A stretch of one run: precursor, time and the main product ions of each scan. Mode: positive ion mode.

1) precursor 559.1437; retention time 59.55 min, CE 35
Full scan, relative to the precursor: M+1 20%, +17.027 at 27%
212.957|59,231.081|85,271.212|83,310.990|57,345.224|56,367.297|184,375.968|59,385.256|58,389.749|89,394.144|103,411.962|60,422.239|92,427.305|87,428.249|87,451.305|84,454.996|55,457.166|81,460.350|76,468.375|130,473.354|56,479.762|58,484.507|83,485.527|147,495.433|67,501.264|81,507.428|115,512.918|56,513.903|96,515.239|206,517.587|61,522.124|85,531.530|290,540.385|591,541.363|1000,543.596|94,550.475|249

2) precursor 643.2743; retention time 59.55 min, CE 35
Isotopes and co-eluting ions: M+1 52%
478.328|42,522.292|1000

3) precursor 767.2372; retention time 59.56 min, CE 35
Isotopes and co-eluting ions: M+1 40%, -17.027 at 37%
217.135|128,259.086|141,271.244|351,287.272|117,301.041|1000,302.175|421,303.158|230,423.324|162,425.243|144,449.099|111,505.954|311,518.570|188,519.414|166,523.286|117,548.491|295,550.185|319,551.130|262,557.530|119,583.229|165,604.324|198,611.167|108,615.638|154,625.668|180,631.688|109,633.358|278,681.380|200,705.060|178,722.763|149,723.548|207,730.860|361,731.601|135,735.126|229,739.347|112,748.278|521,749.348|927,750.270|195

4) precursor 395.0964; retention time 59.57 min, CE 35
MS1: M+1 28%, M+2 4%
146.980|1000,165.036|42,231.029|101,291.194|127,377.279|172

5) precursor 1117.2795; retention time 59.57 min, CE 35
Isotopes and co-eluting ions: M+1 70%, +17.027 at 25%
602.515|154,616.766|269,617.595|146,627.286|231,639.556|136,661.724|1000,667.891|109,789.871|184,792.626|305,812.740|390,828.886|203,831.709|219,832.856|554,868.662|108,879.711|106,936.549|286,982.175|269,1018.991|193,1046.473|315,1065.381|238,1069.504|250,1081.582|202,1086.613|662,1089.933|227,1098.789|871

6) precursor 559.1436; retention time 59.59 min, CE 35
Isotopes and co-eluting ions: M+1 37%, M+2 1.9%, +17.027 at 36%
170.002|108,173.184|119,180.022|84,215.069|83,235.047|86,241.181|89,257.181|101,292.250|93,327.347|222,347.239|230,352.275|95,353.063|71,383.303|76,389.115|82,398.436|72,405.991|161,407.437|108,413.170|88,414.207|119,415.469|134,458.688|86,470.548|64,487.853|65,494.477|67,497.228|207,497.975|247,498.978|221,507.781|176,514.498|159,517.445|136,522.570|552,529.826|125,531.660|375,536.893|70,540.345|797,541.242|1000

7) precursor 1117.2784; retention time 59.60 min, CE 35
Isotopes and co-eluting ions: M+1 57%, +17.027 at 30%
326.197|165,348.185|146,585.388|184,599.330|699,617.275|961,627.691|800,653.745|251,719.408|322,726.023|335,783.406|313,792.805|117,905.822|414,934.448|382,954.398|743,970.230|282,987.332|165,988.602|374,1019.438|1000,1027.783|184,1055.568|318,1062.482|146,1072.315|425,1073.604|442,1080.846|162,1087.663|184,1098.682|932,1099.595|115

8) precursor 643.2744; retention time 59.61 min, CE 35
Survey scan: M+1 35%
478.299|58,522.278|1000,523.321|274,611.296|42

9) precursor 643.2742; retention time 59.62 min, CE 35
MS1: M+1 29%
522.270|1000

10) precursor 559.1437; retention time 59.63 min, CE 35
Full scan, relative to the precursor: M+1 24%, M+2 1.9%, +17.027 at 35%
311.201|222,315.109|69,318.071|60,333.137|102,334.257|95,347.146|87,361.264|85,371.202|118,390.430|61,395.357|193,397.141|78,424.458|59,427.356|93,447.415|66,463.668|79,471.450|69,474.312|68,479.268|56,480.436|115,481.101|87,482.014|56,484.260|136,486.439|79,494.305|96,498.375|63,501.456|213,513.519|196,522.501|104,523.221|211,527.252|69,529.576|91,540.427|449,541.195|1000,542.592|69,543.421|62,549.349|83

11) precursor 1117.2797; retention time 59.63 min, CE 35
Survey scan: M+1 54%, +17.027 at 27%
556.321|123,585.429|244,617.101|350,680.660|385,711.625|245,807.094|401,828.430|375,864.618|526,893.041|170,900.457|405,926.431|148,937.416|129,943.566|139,955.814|1000,1010.726|210,1047.894|238,1081.452|373,1093.981|229,1098.656|861,1099.709|872

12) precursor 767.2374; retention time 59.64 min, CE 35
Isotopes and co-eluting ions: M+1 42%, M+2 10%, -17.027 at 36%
299.175|86,300.851|266,302.161|244,303.004|186,305.147|102,381.314|163,399.215|108,424.210|124,440.350|155,501.132|159,518.676|207,519.329|244,525.042|112,537.881|142,549.482|300,550.179|155,550.857|117,567.259|159,573.475|90,587.441|100,593.045|163,602.118|122,617.272|96,624.296|90,633.236|133,643.649|91,682.317|179,687.165|143,695.434|90,696.489|200,713.436|116,730.891|212,732.333|82,735.360|215,748.347|261,749.358|1000

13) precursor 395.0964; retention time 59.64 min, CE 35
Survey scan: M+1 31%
118.924|53,146.965|1000,231.163|68,291.074|129,377.316|186

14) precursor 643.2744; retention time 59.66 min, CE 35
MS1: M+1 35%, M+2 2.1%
478.398|44,522.294|1000

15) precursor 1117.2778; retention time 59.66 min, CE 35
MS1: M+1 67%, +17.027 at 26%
571.206|270,595.169|92,617.257|1000,656.475|438,698.372|129,719.125|533,736.687|252,785.380|388,805.706|161,880.875|66,904.559|233,955.255|124,975.683|66,987.562|418,1029.286|399,1038.833|812,1073.701|169,1084.074|288,1094.538|143

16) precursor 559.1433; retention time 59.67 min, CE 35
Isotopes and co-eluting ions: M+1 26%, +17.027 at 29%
271.308|105,285.027|108,311.043|130,335.372|79,343.132|78,345.306|53,348.433|90,371.407|114,394.256|151,395.383|71,411.354|81,413.434|92,427.113|56,432.893|73,437.477|76,439.435|159,444.657|136,451.002|80,456.355|55,466.897|85,468.373|176,484.420|59,487.005|206,501.466|56,514.543|89,515.309|250,517.416|80,526.869|149,531.397|71,535.872|90,540.290|327,541.321|1000,544.267|104,548.353|188,549.205|56,550.041|250

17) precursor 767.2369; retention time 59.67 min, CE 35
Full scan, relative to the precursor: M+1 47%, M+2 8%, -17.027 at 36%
301.025|864,302.088|672,307.319|169,381.292|175,399.097|199,404.203|169,449.068|124,476.103|164,519.432|158,520.992|192,550.311|337,551.114|245,561.065|269,575.154|148,580.239|290,584.519|149,608.562|306,616.115|180,623.506|153,629.331|177,635.324|359,645.373|150,662.924|147,677.709|205,691.420|188,695.252|381,703.896|329,717.188|179,726.467|187,730.631|444,731.559|149,745.056|278,748.674|1000,749.580|390,750.564|430,752.397|463

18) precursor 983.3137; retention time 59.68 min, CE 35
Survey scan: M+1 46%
433.090|65,475.264|44,519.255|1000,571.399|47,735.339|212,818.925|57,964.165|68,965.174|46

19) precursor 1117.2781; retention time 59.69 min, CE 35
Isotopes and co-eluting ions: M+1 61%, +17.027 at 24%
585.544|82,590.685|158,617.424|1000,679.164|143,769.683|371,790.729|208,892.467|111,909.704|665,921.855|230,953.758|113,955.301|97,988.315|135,1013.243|112,1019.146|277,1044.266|107,1046.733|138,1069.154|178,1069.907|260,1073.269|319,1090.214|92,1098.038|373

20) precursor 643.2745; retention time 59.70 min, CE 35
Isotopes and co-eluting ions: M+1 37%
478.359|45,522.289|1000

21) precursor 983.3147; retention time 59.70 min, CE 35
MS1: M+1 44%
367.268|41,433.142|54,519.170|1000,735.346|150,965.497|41

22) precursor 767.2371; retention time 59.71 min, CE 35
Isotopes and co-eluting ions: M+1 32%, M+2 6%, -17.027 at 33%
218.030|110,271.071|114,286.093|234,301.203|680,301.859|234,327.209|233,357.315|144,381.183|169,469.074|130,509.231|141,519.189|239,527.398|166,528.102|175,533.329|153,547.158|116,549.230|111,624.436|136,631.725|239,632.455|308,633.674|276,638.060|131,645.172|360,652.265|181,659.434|137,680.286|178,681.152|392,722.276|189,723.302|409,730.745|474,731.378|308,734.325|200,735.510|364,736.631|213,739.557|251,748.493|777,749.339|1000

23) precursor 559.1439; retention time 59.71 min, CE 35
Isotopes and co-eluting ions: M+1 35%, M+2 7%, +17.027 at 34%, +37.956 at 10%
205.205|49,242.848|75,246.932|136,252.877|49,287.346|45,315.246|54,329.073|52,369.238|44,375.337|62,377.050|46,390.240|88,393.474|48,399.352|54,406.282|99,414.170|60,420.095|54,421.205|56,426.465|88,427.221|52,434.509|59,437.181|48,450.030|170,458.308|76,483.434|57,484.286|92,486.669|52,497.395|71,508.510|49,515.335|162,523.146|229,531.014|171,539.672|128,540.325|898,541.291|1000,542.343|167,549.249|47

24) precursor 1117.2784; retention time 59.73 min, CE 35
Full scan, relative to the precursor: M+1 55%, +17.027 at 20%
341.065|837,481.332|136,585.401|149,599.265|460,617.021|995,649.435|204,653.556|181,789.351|236,799.811|1000,812.219|159,844.524|271,845.599|362,892.417|505,917.560|498,923.201|80,936.606|563,955.234|468,969.858|103,981.355|484,986.503|114,996.405|861,1039.757|769,1072.086|239,1080.858|493,1098.495|610,1099.590|182

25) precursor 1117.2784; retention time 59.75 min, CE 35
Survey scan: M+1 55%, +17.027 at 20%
405.324|383,463.419|211,576.386|310,618.339|613,834.716|193,933.890|504,939.643|97,941.690|237,1011.413|211,1028.254|156,1074.061|132,1082.896|177,1099.447|1000,1100.697|962

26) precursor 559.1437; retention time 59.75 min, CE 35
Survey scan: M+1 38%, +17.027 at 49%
269.203|118,272.141|47,273.986|49,279.129|63,293.308|40,319.175|48,333.169|51,335.417|52,357.331|203,361.306|62,396.429|76,400.828|109,433.344|44,434.652|80,443.270|52,455.378|98,478.554|68,487.494|45,493.111|100,501.907|64,505.386|80,511.337|137,512.401|47,515.386|252,516.147|52,518.188|60,519.205|219,522.931|118,530.171|60,540.308|531,541.165|1000,541.982|184,545.275|42,549.571|635,550.393|214

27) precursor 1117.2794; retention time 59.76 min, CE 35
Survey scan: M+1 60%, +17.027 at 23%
363.188|97,493.166|237,506.688|129,577.636|423,585.288|763,617.449|214,710.643|140,803.288|97,825.389|353,850.376|189,935.865|488,947.750|849,954.573|224,958.677|571,979.599|150,1018.561|296,1040.683|299,1052.730|291,1055.554|118,1072.489|538,1087.743|522,1098.433|1000

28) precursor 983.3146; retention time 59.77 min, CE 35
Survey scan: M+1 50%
433.185|47,519.162|1000,571.429|42,735.311|150,965.282|78

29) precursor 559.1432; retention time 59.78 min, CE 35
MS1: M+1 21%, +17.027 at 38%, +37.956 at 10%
229.189|105,233.198|117,255.949|125,301.075|92,311.179|222,333.302|147,334.366|94,352.759|105,373.060|118,389.892|160,394.042|115,395.096|157,408.320|131,423.339|141,430.466|173,436.323|106,447.383|138,487.906|242,495.100|234,497.317|239,498.321|516,510.591|341,512.578|130,513.414|287,514.338|98,521.772|232,522.406|115,523.498|211,526.356|96,529.318|281,530.197|99,531.506|169,540.338|359,541.405|1000,544.044|99,549.417|180

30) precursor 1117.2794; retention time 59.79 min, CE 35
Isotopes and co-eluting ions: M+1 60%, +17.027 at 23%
485.461|1000,526.418|271,585.037|325,617.176|768,680.633|252,705.570|106,777.184|106,825.621|521,862.390|375,888.533|117,954.188|179,986.578|497,1013.766|125,1016.525|398,1031.364|148,1032.261|283,1099.527|673

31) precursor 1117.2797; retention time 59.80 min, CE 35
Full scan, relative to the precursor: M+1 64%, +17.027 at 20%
481.344|235,574.609|283,585.177|188,599.547|1000,654.640|645,807.307|606,951.494|714,969.437|323,982.353|235,987.844|533,1009.159|442,1062.859|718,1073.752|800,1085.463|579,1098.494|607,1099.456|455,1102.080|335

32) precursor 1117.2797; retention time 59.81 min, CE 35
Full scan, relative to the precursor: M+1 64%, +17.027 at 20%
354.937|398,538.730|218,559.406|611,584.985|136,617.227|716,746.861|116,775.742|446,779.735|158,805.519|460,819.462|404,836.492|272,897.269|106,953.826|315,1035.760|231,1043.312|325,1078.620|558,1081.769|199,1099.570|1000,1100.462|591,1103.563|354

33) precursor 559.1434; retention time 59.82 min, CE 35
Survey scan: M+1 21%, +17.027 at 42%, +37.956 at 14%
249.187|143,253.234|70,270.875|138,279.306|107,292.160|131,310.277|81,311.074|136,335.812|167,341.354|115,383.462|82,392.094|83,408.762|78,422.183|177,429.425|102,431.099|126,460.411|171,470.391|68,473.237|156,475.766|87,477.344|236,485.110|89,492.541|172,494.385|84,495.388|109,497.213|79,499.168|87,503.275|166,508.430|72,515.190|166,517.421|86,522.586|99,523.506|88,527.677|73,540.253|567,541.334|1000,543.679|99

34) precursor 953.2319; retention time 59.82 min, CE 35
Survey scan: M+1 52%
271.016|178,272.133|79,433.117|131,433.992|47,519.261|79,541.085|50,568.396|43,598.051|51,607.135|58,615.014|78,616.211|249,620.779|59,634.165|89,686.276|56,690.709|56,705.244|64,721.506|60,742.554|62,759.701|84,777.682|78,778.432|76,789.861|100,790.842|56,795.355|223,796.265|1000,830.436|42,841.618|61,903.953|94,908.587|88,909.582|161,926.658|97,934.666|166,938.934|79

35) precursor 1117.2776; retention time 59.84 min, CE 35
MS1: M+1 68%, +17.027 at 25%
410.296|315,433.968|191,520.021|142,599.309|1000,609.199|124,617.402|343,695.978|271,792.629|164,816.890|406,885.736|332,892.243|108,893.574|381,921.577|261,935.584|244,937.081|188,952.192|119,966.714|180,1012.728|294,1028.670|140,1073.353|364,1080.519|500,1090.094|164,1095.167|136,1098.894|565

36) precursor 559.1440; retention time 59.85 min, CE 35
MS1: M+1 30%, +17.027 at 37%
162.823|76,253.170|103,266.324|93,290.125|112,296.248|101,363.185|147,379.689|85,383.108|79,390.424|144,397.329|102,405.162|206,408.294|136,409.147|137,415.344|111,434.213|85,446.364|106,453.521|85,457.341|99,459.940|100,474.256|92,477.334|246,482.480|127,485.450|86,488.962|96,513.464|201,514.928|226,515.564|68,516.392|174,527.276|245,528.169|186,529.313|153,531.537|250,540.294|454,541.295|1000,542.386|91,549.489|124

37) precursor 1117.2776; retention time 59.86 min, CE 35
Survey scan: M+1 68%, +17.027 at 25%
426.302|61,447.439|149,539.261|49,551.620|116,585.201|41,599.179|256,617.366|178,619.654|81,704.532|92,740.473|80,791.667|223,794.942|172,841.663|90,883.644|97,937.691|157,971.594|138,1031.191|254,1038.175|53,1057.118|53,1072.232|133,1082.119|131,1098.619|1000

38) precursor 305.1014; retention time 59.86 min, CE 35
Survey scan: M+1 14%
203.030|1000

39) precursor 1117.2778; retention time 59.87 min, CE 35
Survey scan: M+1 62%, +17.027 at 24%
585.313|573,614.982|241,617.535|333,679.833|321,685.697|267,704.747|185,710.251|184,816.181|583,840.745|304,868.576|479,888.375|824,911.770|151,923.596|564,951.875|461,1000.807|484,1062.723|854,1067.106|746,1079.496|944,1089.459|300,1098.543|1000,1099.151|337

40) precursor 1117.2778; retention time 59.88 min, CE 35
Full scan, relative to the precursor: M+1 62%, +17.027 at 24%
435.332|55,450.309|284,483.089|373,599.202|55,617.144|290,618.555|54,696.464|49,729.668|208,795.561|185,823.527|97,883.071|477,890.789|377,940.753|85,955.615|67,1043.501|198,1057.458|257,1071.948|85,1089.916|127,1091.078|1000,1099.779|216,1100.548|650

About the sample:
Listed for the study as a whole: Petroselinum crispum, blank sample
MS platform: LTQ-FT (Thermo Fisher Scientific)
Run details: treatment: cultivation shelf grown, 34S labeled; organism: Petroselinum crispum; cultivar: Paramount; tissue: shoot
Project: LC-MS analysis of parsley
